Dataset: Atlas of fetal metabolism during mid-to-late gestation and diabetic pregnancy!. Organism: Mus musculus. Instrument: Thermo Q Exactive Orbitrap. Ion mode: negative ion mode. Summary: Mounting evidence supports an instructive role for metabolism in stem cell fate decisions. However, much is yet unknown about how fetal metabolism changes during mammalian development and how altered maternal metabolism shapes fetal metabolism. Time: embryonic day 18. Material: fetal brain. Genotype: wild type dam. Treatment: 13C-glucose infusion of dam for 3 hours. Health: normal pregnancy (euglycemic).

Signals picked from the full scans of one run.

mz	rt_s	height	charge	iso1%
72.9751	1148	4.6e4	-	-
598.6628	1148	4.1e4	-	-
72.9514	1148	3.5e4	-	-
116.9470	1148	3.4e4	-	-
134.9237	1148	3.0e4	-	-
698.6185	1148	2.9e4	-	-
872.4857	1148	2.6e4	-	-
616.6729	1148	2.5e4	-	-
160.9342	1148	2.2e4	-	-
635.6509	1148	2.1e4	-	-
628.6626	1148	1.9e4	-	-
158.9355	1148	1.8e4	-	-
812.5496	1148	1.7e4	-	-
182.9450	1148	1.7e4	-	-
116.9665	1151	6.9e4	-	-
182.8965	1151	4.0e4	-	-
617.6719	1151	2.7e4	-	-
182.9793	1151	2.5e4	-	-
161.0030	1151	2.2e4	-	-
72.9716	1151	2.0e4	-	-
597.6953	1151	1.7e4	-	-
105.9341	1154	2.9e4	-	-
559.7074	1154	2.5e4	-	-
780.6018	1154	2.0e4	-	-
714.5909	1158	1.8e4	-	-
772.5303	1158	1.7e4	-	-
125.9580	1158	1.6e4	-	-
91.0294	1158	9.7e3	-	-
182.9544	1161	6.1e4	-	-
357.7925	1165	9.5e3	-	-
634.6643	1165	9.4e3	-	-
182.9898	1168	4.5e4	-	-
184.9872	1168	1.7e4	-	-
178.9016	1168	1.4e4	-	-
496.7516	1168	1.3e4	-	-
554.6717	1168	1.0e4	-	-
498.7345	1172	1.7e4	-	-
534.7069	1172	1.3e4	-	-
478.7236	1172	1.3e4	-	-
458.7973	1172	9.5e3	-	-
